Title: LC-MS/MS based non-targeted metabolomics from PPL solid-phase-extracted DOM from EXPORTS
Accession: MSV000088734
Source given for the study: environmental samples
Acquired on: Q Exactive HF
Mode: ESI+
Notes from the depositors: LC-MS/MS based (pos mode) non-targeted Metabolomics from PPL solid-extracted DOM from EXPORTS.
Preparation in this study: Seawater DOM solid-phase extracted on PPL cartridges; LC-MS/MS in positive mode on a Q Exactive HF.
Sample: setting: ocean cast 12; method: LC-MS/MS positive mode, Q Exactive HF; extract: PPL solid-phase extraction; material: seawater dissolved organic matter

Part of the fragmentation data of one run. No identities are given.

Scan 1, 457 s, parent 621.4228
MZ,rel. int.
54.9026,3.8
59.9591,4.2
74.0970,100.0
147.1853,7.8
183.1623,54.1
185.1595,13.2
223.1318,7.4
311.7883,4.8
347.9958,4.2

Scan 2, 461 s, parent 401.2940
MZ,rel. int.
53.9279,3.1
57.0707,3.4
74.0971,100.0
79.0548,4.7
83.0497,4.8
83.0860,4.7
105.0704,4.9
109.1010,4.2
119.0858,4.9
121.1007,4.3
147.1165,4.4
159.1188,3.4
175.0742,4.1
183.1164,3.7
183.1619,12.0
213.1281,3.8
220.0319,9.8
240.2322,8.4
355.1882,4.0

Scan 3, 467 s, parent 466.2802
MZ,rel. int.
57.0706,12.1
74.0970,100.0
105.9092,2.5
187.8237,2.2
217.1421,12.4
217.1673,3.3
303.3192,3.6
331.2043,2.6
332.2105,3.2

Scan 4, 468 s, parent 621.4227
MZ,rel. int.
74.0971,100.0
93.9980,2.8
147.1860,7.5
183.1623,35.6
185.1591,9.5
218.1522,16.9
250.1427,3.0
303.3289,3.5
554.7543,2.9
604.0109,3.3

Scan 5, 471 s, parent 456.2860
MZ,rel. int.
57.0705,3.2
74.0970,31.5
181.0648,100.0
238.1226,26.8
266.1177,28.5

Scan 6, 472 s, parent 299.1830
MZ,rel. int.
81.0704,5.4
105.0696,4.7
135.0813,5.0
143.0861,6.8
145.1011,5.4
157.1020,6.9
159.1169,5.8
167.2130,4.5
169.1012,8.2
183.1167,7.9
197.0963,7.1
197.1316,4.8
207.1172,5.7
211.1114,10.3
211.1480,8.1
225.0908,6.7
225.1271,6.7
239.1069,12.0
239.1415,10.4
253.1591,8.6
281.1185,9.9
281.1523,7.9
299.1851,100.0

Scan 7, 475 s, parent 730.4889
MZ,rel. int.
74.0970,100.0
141.0264,4.4
147.1855,10.4
183.1624,79.0
185.1586,18.0
258.9972,3.9
369.2218,4.0
581.6090,4.1

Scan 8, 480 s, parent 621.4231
MZ,rel. int.
74.0971,100.0
86.8771,3.6
144.1347,3.3
147.1851,6.9
183.1624,37.1
185.1587,13.6
218.9833,12.8
262.8607,3.0
303.3367,3.7
548.4218,3.7

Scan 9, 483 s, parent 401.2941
MZ,rel. int.
60.9961,3.2
74.0970,100.0
83.0495,3.1
93.0704,4.5
95.0859,4.3
107.0853,5.3
114.1049,3.1
133.1010,4.6
183.1627,5.1
213.0910,3.4
232.9236,3.1
249.1288,4.8
303.3177,4.0
327.3589,4.0

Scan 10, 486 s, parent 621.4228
MZ,rel. int.
57.0705,3.5
74.0970,100.0
77.9711,2.8
147.1855,11.6
183.1622,46.0
185.1586,12.0
218.8694,12.1
393.8028,3.8

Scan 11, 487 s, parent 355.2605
MZ,rel. int.
57.0708,52.7
69.0347,31.7
74.0971,64.2
81.0705,30.2
83.0863,35.1
84.0813,79.8
86.0846,33.8
105.0704,38.3
119.0856,31.5
121.0653,35.8
152.1184,90.7
169.1019,38.4
171.1175,28.5
186.0605,100.0
195.1174,29.2
209.1325,38.6
213.1261,32.1
253.0862,29.7
295.1336,36.4
295.1685,53.9
311.2238,80.0
338.2315,42.4

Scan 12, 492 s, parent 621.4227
MZ,rel. int.
74.0970,100.0
92.9443,2.9
147.1855,10.0
169.8651,2.9
183.1624,46.1
185.1592,7.8
196.9594,3.3
218.8701,12.4
431.1644,3.3
621.4203,47.7

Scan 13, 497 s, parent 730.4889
MZ,rel. int.
74.0970,100.0
147.1860,13.7
183.1624,86.5
185.1596,16.1
220.9406,3.7
222.1952,6.3
294.2244,4.6
332.1324,3.5
403.2901,5.0
560.1109,3.8

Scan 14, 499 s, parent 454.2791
MZ,rel. int.
57.0707,10.8
74.0970,100.0
82.0395,6.3
97.0262,6.5
114.0915,4.9
155.0681,11.3
213.1092,4.9
223.9406,5.7
271.1508,4.6
307.9615,3.7
454.2783,56.2

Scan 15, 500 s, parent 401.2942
MZ,rel. int.
57.0708,4.1
74.0971,100.0
107.0859,2.8
115.0866,3.0
145.1014,3.0
159.0810,2.7
183.1622,11.4
218.0047,10.8
303.3340,2.9
401.2939,5.2

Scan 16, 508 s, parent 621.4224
MZ,rel. int.
74.0970,100.0
147.1851,8.0
167.0714,3.1
183.1624,51.2
185.1596,11.8
303.3038,3.1
303.3401,7.5
421.1735,3.5
621.4186,51.3

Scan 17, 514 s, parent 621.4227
MZ,rel. int.
57.0709,3.0
74.0970,100.0
75.1003,2.9
147.1859,7.5
183.1623,41.9
185.1595,13.1
201.0294,2.5
217.9895,2.6
258.3251,2.5
356.6723,2.6
442.7604,2.4
621.4182,28.1

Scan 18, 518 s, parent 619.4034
MZ,rel. int.
74.0970,21.4
147.1863,1.9
154.8456,0.8
183.1622,12.3
219.8229,0.9
223.2179,0.9
303.3254,0.9
576.0208,0.9
619.4028,100.0

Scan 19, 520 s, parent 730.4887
MZ,rel. int.
57.0705,2.8
74.0970,100.0
147.1858,12.9
164.1785,3.0
183.1623,75.2
185.1591,18.6
221.9879,3.5
222.0088,3.4
292.2262,5.0
300.1983,2.6
351.1543,2.6
400.3675,3.5
401.2967,3.6
459.0187,2.6

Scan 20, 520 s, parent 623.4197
MZ,rel. int.
51.9461,3.4
64.9078,4.9
74.0970,100.0
147.1853,5.5
183.1627,24.2
185.1596,19.3
303.3126,4.8

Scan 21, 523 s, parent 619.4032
MZ,rel. int.
74.0971,38.5
147.1853,3.9
183.1625,20.6
217.2376,13.9
303.3126,3.6
619.4030,100.0

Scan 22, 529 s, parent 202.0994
MZ,rel. int.
57.0706,25.0
82.0657,4.4
85.0654,11.7
118.0421,100.0
202.0994,57.3

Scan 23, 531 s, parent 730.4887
MZ,rel. int.
74.0971,100.0
147.1850,12.9
183.1623,79.9
185.1593,15.9
221.9869,7.5
235.8062,3.2
271.9725,3.6
416.0011,3.6
537.1429,3.8

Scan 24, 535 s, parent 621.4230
MZ,rel. int.
74.0970,100.0
147.1855,8.1
183.1624,45.1
185.1596,9.4
218.9874,13.5
356.0664,3.3
621.4226,3.7

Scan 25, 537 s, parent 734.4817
MZ,rel. int.
74.0970,100.0
147.1856,9.2
180.8527,5.7
183.1624,39.2
185.1595,39.8
198.2460,6.1
219.9932,19.1
226.7445,5.8
303.3285,6.6

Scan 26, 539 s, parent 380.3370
MZ,rel. int.
57.0706,11.0
74.0970,100.0
84.0235,4.4
252.1409,4.4
303.3375,4.0
352.3451,3.8

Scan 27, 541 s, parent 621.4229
MZ,rel. int.
57.0706,2.6
74.0970,100.0
147.1858,10.0
183.1623,45.5
185.1593,12.3
218.2753,13.1
233.9011,3.1
252.8997,3.4
522.6982,2.9

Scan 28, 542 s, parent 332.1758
MZ,rel. int.
58.0658,28.3
86.0606,100.0
180.0808,29.6
247.1232,3.7
265.1335,62.1
332.1755,27.9

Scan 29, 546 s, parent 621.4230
MZ,rel. int.
57.0707,3.0
74.0971,100.0
137.0465,2.6
147.1856,8.6
149.9368,2.7
183.1624,43.9
185.1593,10.6
220.0352,7.5
529.2454,3.3

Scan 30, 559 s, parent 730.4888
MZ,rel. int.
74.0971,100.0
147.1854,13.1
183.1623,72.4
185.1591,15.9
292.2293,4.2
325.0251,2.9
358.0922,2.4
401.2921,2.8
439.0231,2.2
513.9941,2.5
